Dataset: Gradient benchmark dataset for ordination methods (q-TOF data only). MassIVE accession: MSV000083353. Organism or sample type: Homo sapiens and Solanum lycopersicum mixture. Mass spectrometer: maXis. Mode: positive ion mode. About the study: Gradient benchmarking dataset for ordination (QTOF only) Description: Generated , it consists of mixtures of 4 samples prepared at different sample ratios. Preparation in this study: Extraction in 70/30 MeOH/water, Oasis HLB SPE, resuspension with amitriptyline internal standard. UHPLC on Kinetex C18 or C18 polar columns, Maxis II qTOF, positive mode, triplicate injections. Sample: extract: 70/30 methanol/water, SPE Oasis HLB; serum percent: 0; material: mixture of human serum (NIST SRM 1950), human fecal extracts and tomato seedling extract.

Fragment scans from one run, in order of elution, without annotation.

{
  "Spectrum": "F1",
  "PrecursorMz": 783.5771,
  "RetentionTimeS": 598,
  "productMz": [184.0733,343.2616,375.2513,401.2667,402.2746,403.2817,404.2845],
  "intensity": [13,4,4,17,4,100,28]
}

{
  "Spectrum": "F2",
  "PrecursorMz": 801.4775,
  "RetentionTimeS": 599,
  "productMz": [93.0698,104.0412,119.0879,156.0522,157.0531,217.1107,243.0531,255.1683,262.1151,273.0834,306.1340,307.2257,317.1703,333.2076,383.1702,393.2465,404.2917,419.1846,419.2658,421.2091,431.2377,432.2417,433.2533,447.2042,459.3192,470.2701,491.2577,492.2693,493.2691,519.2855,520.2859,523.2619,551.2781,689.3737,753.3744,801.4710],
  "intensity": [1,1,2,1,1,1,2,1,1,1,1,2,2,5,1,2,2,2,3,1,2,2,3,1,1,2,19,8,2,1,2,2,6,1,1,100]
}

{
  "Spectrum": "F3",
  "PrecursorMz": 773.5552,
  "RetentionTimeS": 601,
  "productMz": [343.2649,393.2606,394.2647,401.2635,403.2797,404.2813,405.2885],
  "intensity": [4,98,22,8,100,24,5]
}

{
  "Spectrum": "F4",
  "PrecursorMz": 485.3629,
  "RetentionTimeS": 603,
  "productMz": [68.9034,114.0940,119.0850,121.1036,123.0406,143.0871,156.9948,166.1040,187.0340,207.0692,209.0813,223.0614,227.0476,300.0666,304.0219,309.1716,320.0399,321.2726,322.2810,335.2020,349.2083,356.3250,358.0497,367.2142,391.2087,464.8385,483.3331,485.3557],
  "intensity": [2,5,2,3,2,4,2,2,2,2,4,2,3,3,2,2,2,6,3,2,3,2,2,3,2,2,2,100]
}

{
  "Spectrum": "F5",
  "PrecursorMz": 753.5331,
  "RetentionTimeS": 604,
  "productMz": [375.2478,376.2539,401.2640,402.2682,403.2797],
  "intensity": [73,16,100,26,11]
}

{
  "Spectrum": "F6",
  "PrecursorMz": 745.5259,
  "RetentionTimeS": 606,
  "productMz": [375.2491,376.2533,393.2603,394.2639],
  "intensity": [100,22,89,25]
}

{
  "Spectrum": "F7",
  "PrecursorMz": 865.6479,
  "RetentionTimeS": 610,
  "productMz": [227.1034,321.2734,403.2812,404.2864,483.3431,484.3508,485.3593,486.3623,487.3559],
  "intensity": [10,10,37,7,14,28,100,26,6]
}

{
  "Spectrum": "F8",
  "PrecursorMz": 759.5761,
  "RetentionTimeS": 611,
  "productMz": [184.0732,185.0751,379.2774,380.2841,401.2672,403.2789,404.2867,405.2935],
  "intensity": [62,8,19,4,13,100,28,10]
}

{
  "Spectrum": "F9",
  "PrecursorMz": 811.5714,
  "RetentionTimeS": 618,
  "productMz": [401.2648,402.2701,433.2906,434.2936],
  "intensity": [23,6,100,28]
}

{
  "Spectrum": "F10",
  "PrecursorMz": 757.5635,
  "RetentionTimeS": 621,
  "productMz": [184.0719,379.2807,380.2819,401.2647,402.2684],
  "intensity": [19,23,6,100,26]
}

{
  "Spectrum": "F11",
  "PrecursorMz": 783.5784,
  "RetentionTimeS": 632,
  "productMz": [184.0720,401.2639,402.2683,405.2954,406.3006],
  "intensity": [5,100,26,98,8]
}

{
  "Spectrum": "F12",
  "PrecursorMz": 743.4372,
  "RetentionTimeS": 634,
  "productMz": [99.0429,149.1286,207.1346,243.0715,247.1297,248.1324,249.1777,261.2131,281.1113,281.1717,303.2394,313.2686,335.2626,336.2637,363.2793,365.1363,377.2709,387.2780,389.2358,401.2595,405.2932,406.3095,465.2092,466.2105,467.2125,519.2913,520.2428,520.2914,521.2894,581.3596,581.3942,743.4295],
  "intensity": [1,1,1,1,3,1,1,1,1,1,1,1,2,1,1,1,1,1,1,2,4,1,13,4,2,20,1,6,1,1,1,100]
}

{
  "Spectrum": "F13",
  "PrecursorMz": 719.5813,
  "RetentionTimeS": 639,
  "productMz": [335.2556,337.1222,363.2856,364.2886,377.2637,378.2700,379.2794,380.2810],
  "intensity": [7,6,100,25,23,8,39,7]
}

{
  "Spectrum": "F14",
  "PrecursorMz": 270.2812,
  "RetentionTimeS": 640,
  "productMz": [117.9573,119.9509,120.9602,121.0992,149.9471,151.9772,159.1152,169.0974,173.0016,211.0660,237.0016,247.2462,270.2779],
  "intensity": [8,6,6,6,12,6,8,6,7,6,5,7,100]
}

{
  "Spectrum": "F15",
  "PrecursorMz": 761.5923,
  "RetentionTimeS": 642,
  "productMz": [184.0719,377.2638,378.2676,379.2798,380.2827,405.2951,406.2985,407.3019],
  "intensity": [10,19,4,46,11,100,27,4]
}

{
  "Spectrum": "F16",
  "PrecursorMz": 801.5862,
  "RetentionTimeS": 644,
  "productMz": [359.2578,401.2636,405.2976,406.3031,411.2014,417.2749,419.1996,419.2751,420.2792,421.2888,799.4775],
  "intensity": [5,5,58,13,6,5,5,100,25,5,5]
}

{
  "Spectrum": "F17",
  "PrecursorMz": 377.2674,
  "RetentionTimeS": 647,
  "productMz": [113.0580,131.0001,133.0991,135.1126,156.9946,157.0247,160.0733,167.0332,171.0064,174.9884,176.9827,184.9910,187.0064,189.0103,191.0068,193.0163,199.0222,201.0199,211.0272,213.0241,217.0118,226.0278,227.0405,255.0679,261.0395,265.0386,281.1050,283.1208,295.2651,333.1530,334.1688,335.1662,336.1657,337.2041,352.1765,377.2640],
  "intensity": [13,12,12,9,7,10,8,10,16,14,10,14,11,21,20,7,11,13,7,15,8,10,9,13,7,8,9,7,14,22,8,40,12,8,9,100]
}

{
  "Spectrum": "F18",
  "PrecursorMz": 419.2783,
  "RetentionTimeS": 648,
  "productMz": [91.0534,95.0859,105.0684,107.0875,109.1000,111.0785,121.1039,125.0205,136.0355,139.8891,152.0340,157.0964,158.9016,159.1230,195.1188,199.0179,208.9063,209.0644,211.9262,247.9351,255.1415,295.1476,300.0788,317.1823,328.1474,335.1811,335.3144,336.1835,359.2227,359.2534,360.2569,378.2231,380.1620,416.3121,417.3214,419.2750],
  "intensity": [1,2,1,3,2,1,1,1,1,2,1,2,1,1,2,2,2,1,2,2,1,1,1,1,1,1,1,1,2,11,6,1,3,3,3,100]
}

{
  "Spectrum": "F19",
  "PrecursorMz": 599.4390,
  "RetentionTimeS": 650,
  "productMz": [119.0833,145.1000,157.1005,165.0903,171.1174,185.1308,221.1525,233.1512,303.1939,319.1929,320.1960,337.2046,338.2074,352.2397,355.2135],
  "intensity": [4,6,5,8,5,4,14,4,5,27,5,100,17,7,7]
}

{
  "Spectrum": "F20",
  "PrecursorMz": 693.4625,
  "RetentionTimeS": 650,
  "productMz": [174.9885,181.0481,185.0110,189.0052,190.9993,195.0696,199.0024,199.0245,203.0208,211.0264,213.0414,215.0229,217.0371,223.1009,225.0410,226.0456,227.0364,229.0353,239.0566,241.0506,253.0767,259.0511,333.1328,335.1580,336.1653,337.1654,338.1696,339.1623,340.1655,355.1921,379.2794,411.2181,413.2181],
  "intensity": [11,6,9,22,8,4,4,8,12,6,5,5,4,5,17,5,9,7,17,5,4,4,4,14,4,100,17,37,6,12,4,4,5]
}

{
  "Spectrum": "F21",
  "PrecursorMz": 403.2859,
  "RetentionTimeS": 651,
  "productMz": [91.0499,93.0722,95.0837,97.1032,115.9595,119.0893,130.9798,143.0861,147.1096,157.0163,163.1504,169.0039,171.0006,185.0095,188.9563,189.0055,191.1534,195.0673,197.0802,199.0196,208.9959,225.0445,229.0807,245.0330,246.0146,246.9468,259.0485,274.0776,311.2826,313.1248,319.1946,330.1302,337.2035,343.2595,400.2778,401.2586],
  "intensity": [57,64,74,66,60,60,61,56,63,86,66,71,80,55,55,74,63,63,59,66,54,59,70,100,72,60,60,58,55,56,66,74,68,55,57,59]
}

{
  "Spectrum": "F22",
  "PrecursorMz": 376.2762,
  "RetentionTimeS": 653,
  "productMz": [95.0861,112.9928,121.0639,130.9980,135.1014,135.1177,149.0109,167.0237,191.0250,223.0488,235.1406,265.2510,266.2576,321.2063,322.2137,339.2186,340.2245,357.2294,358.2294,359.2373,362.2383],
  "intensity": [5,5,21,6,5,6,21,10,4,11,4,5,5,25,6,100,18,20,5,5,8]
}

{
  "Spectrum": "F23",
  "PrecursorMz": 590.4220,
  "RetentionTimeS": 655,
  "productMz": [93.0685,95.0880,105.0687,119.0858,123.1207,135.1151,159.1194,180.1172,187.0309,189.1214,198.1273,209.0458,210.1292,219.0211,219.1323,303.2640,304.2668,317.2037,335.2205,341.1692,341.2534,359.2246,360.2296,361.2335,370.2689,370.7584,377.2347,378.2366,400.2780,400.7782,401.2377,402.2390,419.2435,420.2446,437.2031,590.4206],
  "intensity": [16,15,9,13,8,10,7,15,7,46,30,9,25,12,10,7,10,7,17,7,11,100,36,9,24,14,73,12,24,17,46,13,31,7,7,8]
}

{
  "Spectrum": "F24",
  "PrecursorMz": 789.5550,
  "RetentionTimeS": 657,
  "productMz": [107.0844,109.1026,121.1024,145.0984,184.0752,203.1800,219.1713,229.0352,251.0946,275.1984,285.2545,303.2679,304.2702,321.2777,335.1830,335.2567,349.2039,349.2386,375.1966,377.1949,378.2043,395.2028,403.2786,404.2839,405.2871,406.2909,407.2861,409.2883,410.2574,410.2977,435.2007,437.2169,438.2213,439.2236,440.2233,609.4425],
  "intensity": [6,7,8,5,5,5,10,5,5,11,6,37,8,5,7,14,9,7,6,8,6,11,57,100,75,30,7,17,6,8,7,22,11,14,6,7]
}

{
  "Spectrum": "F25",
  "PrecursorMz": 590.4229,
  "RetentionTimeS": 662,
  "productMz": [95.0874,98.9760,113.0599,123.1158,135.1177,177.0060,189.1205,198.1255,201.0057,210.1264,211.1283,219.0182,219.1318,303.2678,321.2781,322.2794,335.2245,336.2284,359.2238,360.2303,361.2299,363.2193,377.2346,378.2366,400.2738,400.7743,401.2338,402.2404,419.2484,420.2498],
  "intensity": [4,11,4,4,5,5,14,8,8,100,5,15,36,6,36,9,16,4,86,18,5,7,79,18,38,19,45,12,23,9]
}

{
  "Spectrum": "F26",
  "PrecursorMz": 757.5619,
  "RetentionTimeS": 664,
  "productMz": [184.0728,377.2646,378.2673,403.2809,404.2845],
  "intensity": [65,28,6,100,27]
}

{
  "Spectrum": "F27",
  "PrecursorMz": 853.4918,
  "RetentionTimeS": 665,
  "productMz": [209.0844,223.0984,237.0789,251.0958,269.0320,283.0228,285.0381,297.0681,335.1850,339.1053,349.2045,351.1989,374.2010,375.2009,377.2005,395.1675,403.2792,404.2832,416.2108,435.2160,437.2180,438.2251,439.2155],
  "intensity": [5,5,5,4,4,20,4,6,10,6,14,7,6,6,10,5,9,5,6,8,100,15,23]
}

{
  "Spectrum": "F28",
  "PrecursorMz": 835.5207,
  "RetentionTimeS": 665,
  "productMz": [136.1221,239.2332,248.0423,251.0923,261.2196,285.0508,313.2700,335.2599,359.2235,360.1884,360.2225,361.2328,377.2354,378.2428,401.1800,401.2351,402.1948,402.2425,403.2751,419.2453,420.2545,452.1949,455.1664,455.2223,457.2756,458.2712,459.2285,483.3616,573.3638,573.4843,574.4926,575.5016,576.5048,663.3705,832.5403,833.5037],
  "intensity": [5,21,4,6,7,5,8,6,59,6,14,7,49,13,5,100,6,25,7,68,9,4,6,9,4,4,5,5,6,96,49,16,7,5,5,4]
}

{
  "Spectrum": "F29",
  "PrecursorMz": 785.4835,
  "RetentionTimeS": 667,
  "productMz": [184.0733,403.2809,404.2851,405.2890,491.2610,492.2626,535.2864,785.4769],
  "intensity": [10,100,31,9,18,5,6,91]
}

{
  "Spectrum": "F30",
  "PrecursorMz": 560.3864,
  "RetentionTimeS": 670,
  "productMz": [95.0497,113.0592,169.0146,173.0107,175.0062,181.0514,183.0075,183.0310,185.0285,187.0267,195.0669,197.0464,199.0426,201.0408,209.0828,211.0795,277.2524,278.2565,295.2627,296.2654,309.1729,310.1724,349.1791,367.1923,383.2034,399.2065,411.2018,413.2010],
  "intensity": [8,18,6,12,6,5,4,15,6,14,7,16,8,8,16,6,100,20,30,8,10,4,4,5,6,5,9,5]
}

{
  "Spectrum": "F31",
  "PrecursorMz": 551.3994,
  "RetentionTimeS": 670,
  "productMz": [95.0496,98.9694,113.0574,133.0292,158.9947,173.0135,177.0031,187.0266,191.0253,195.0162,197.1208,201.0093,206.1248,215.1298,219.0168,223.0103,237.0208,248.1337,257.1399,277.2527,295.2606,296.2594,333.2021,351.2188,352.2213,355.2194,369.2314,370.2337,374.2581,375.2356,377.2690,393.2252,394.2364,411.2514,453.2494,454.2456],
  "intensity": [14,10,49,8,10,28,11,10,16,9,20,18,60,54,45,9,12,30,8,58,49,12,16,100,35,8,51,15,22,12,8,25,12,10,14,9]
}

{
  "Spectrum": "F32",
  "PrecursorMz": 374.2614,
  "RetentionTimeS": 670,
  "productMz": [93.0679,95.0473,98.9755,113.0596,116.9855,125.0205,130.9939,134.9975,141.9904,157.0047,159.0016,167.1144,173.0063,177.0063,185.1165,187.0295,191.0223,201.0079,203.1319,206.1279,219.0205,243.0905,277.2531,281.1388,285.1320,295.1609,295.2631,296.2663,317.2416,333.2055,334.2111,351.2224,352.2234,355.2032,357.2274,369.2329],
  "intensity": [6,23,25,100,9,15,5,8,6,6,6,6,7,13,11,6,8,7,5,14,7,5,25,5,7,11,48,5,7,9,5,67,15,8,5,39]
}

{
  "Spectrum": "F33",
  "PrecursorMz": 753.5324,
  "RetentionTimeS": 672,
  "productMz": [377.2652,378.2690,399.2502,400.2534,403.2811],
  "intensity": [100,20,55,19,7]
}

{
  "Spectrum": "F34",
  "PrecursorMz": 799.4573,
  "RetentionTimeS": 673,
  "productMz": [95.0866,159.1249,165.0925,203.0598,233.1166,243.0874,306.2782,307.2253,329.1722,331.1853,332.1928,335.1665,357.2762,377.2652,399.2009,399.2508,400.2527,403.2705,404.2806,405.2973,419.2704,445.2897,446.3001,447.1811,448.1998,450.2027,491.2587,492.2574,549.2711,637.3976,701.3848,702.3826,781.4427,782.4621,783.4578,799.4563],
  "intensity": [3,4,4,3,4,4,5,3,3,11,3,3,3,10,3,9,5,4,4,7,10,8,5,3,3,3,27,7,8,4,11,3,13,8,3,100]
}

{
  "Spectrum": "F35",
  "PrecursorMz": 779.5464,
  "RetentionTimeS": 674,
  "productMz": [184.0737,392.2769,399.2496,400.2542,401.2570,403.2806,404.2855,405.2999],
  "intensity": [11,12,74,24,6,100,22,7]
}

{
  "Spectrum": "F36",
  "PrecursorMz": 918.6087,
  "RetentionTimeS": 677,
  "productMz": [236.0941,319.2432,337.2537,338.2572,357.2806,490.2957,491.2966,492.3063,508.3064,509.3119,526.3074],
  "intensity": [5,7,23,8,5,100,40,5,11,4,6]
}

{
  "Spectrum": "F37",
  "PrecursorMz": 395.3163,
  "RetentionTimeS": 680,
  "productMz": [95.0468,109.1022,117.0684,129.9697,136.0423,153.1296,167.0368,169.0507,170.1076,175.1502,191.1556,203.1763,205.0742,207.1090,209.0773,212.0514,219.9817,252.1827,273.0030,277.1409,328.8178,335.1381,337.1950,341.2384,343.2159,348.1897,367.2047,380.8516,393.2971,395.3114],
  "intensity": [6,6,8,7,13,5,7,6,7,6,6,6,6,5,8,6,6,12,7,6,6,6,6,7,8,7,5,6,7,100]
}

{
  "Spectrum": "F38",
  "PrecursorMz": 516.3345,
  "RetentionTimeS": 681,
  "productMz": [132.0418,134.0592,160.0399,161.0464,178.0497,179.0531,196.0613,238.0707],
  "intensity": [5,31,54,8,100,15,15,42]
}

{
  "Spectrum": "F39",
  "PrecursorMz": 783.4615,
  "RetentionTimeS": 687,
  "productMz": [109.0268,145.0820,146.9782,161.1344,162.0301,179.1364,184.0731,255.1578,271.2032,307.2224,313.2750,315.1895,357.2838,382.2342,382.2965,383.3024,403.2805,404.2856,405.3076,422.2407,426.2949,448.2531,478.3344,491.1911,491.2581,492.2640,493.2716,507.2585,519.2975,520.2928,533.2675,580.7690,597.4943,721.4778,781.4851,783.4618],
  "intensity": [4,4,4,4,4,4,92,4,4,6,8,8,5,4,4,4,75,19,4,4,5,4,4,4,13,8,4,7,6,4,12,4,5,6,4,100]
}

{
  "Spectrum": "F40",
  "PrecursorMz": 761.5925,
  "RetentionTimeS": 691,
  "productMz": [184.0728,381.2968,403.2807,404.2838],
  "intensity": [12,8,100,25]
}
